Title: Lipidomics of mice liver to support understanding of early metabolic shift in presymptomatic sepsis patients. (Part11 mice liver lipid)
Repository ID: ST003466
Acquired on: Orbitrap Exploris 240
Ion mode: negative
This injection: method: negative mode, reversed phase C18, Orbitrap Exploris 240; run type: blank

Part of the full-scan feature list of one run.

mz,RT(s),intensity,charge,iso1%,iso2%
758.766,385,3.4e4,-,-,-
436.816,385,2.7e4,-,-,-
222.811,385,2.5e4,-,-,-
271.921,386,3.1e4,-,-,-
587.836,386,2.8e4,-,-,-
205.988,386,4.4e4,-,-,-
339.916,386,4.0e4,-,-,-
227.796,386,3.8e4,-,-,-
619.787,386,3.6e4,-,-,-
340.203,386,2.7e4,-,-,-
420.841,387,3.9e4,1,44,-
482.811,387,3.4e4,-,-,-
550.798,387,2.9e4,-,-,-
618.785,387,2.9e4,-,-,-
324.942,388,2.7e4,-,-,-
560.885,388,4.4e4,-,-,-
388.874,388,3.5e4,-,-,-
842.794,388,3.0e4,-,-,-
253.960,388,2.6e4,-,-,-
702.810,389,4.0e4,-,-,-
501.859,389,2.6e4,-,-,-
500.845,390,2.8e4,-,-,-
250.980,390,2.7e4,-,-,-
370.886,390,4.6e4,-,-,-
568.831,390,3.4e4,-,-,-
222.842,390,3.2e4,-,-,-
634.761,392,3.3e4,-,-,-
515.115,392,3.0e4,-,-,-
848.749,392,2.5e4,-,-,-
563.262,393,4.7e4,-,-,-
650.797,393,3.5e4,-,-,-
300.003,393,2.5e4,-,-,-
938.490,393,3.8e4,-,-,-
739.540,393,3.8e4,-,-,-
222.028,393,3.4e4,-,-,-
870.503,394,3.8e4,-,-,-
616.839,394,3.1e4,-,-,-
593.122,394,3.0e4,-,-,-
273.827,394,3.0e4,-,-,-
495.109,394,2.8e4,-,-,-
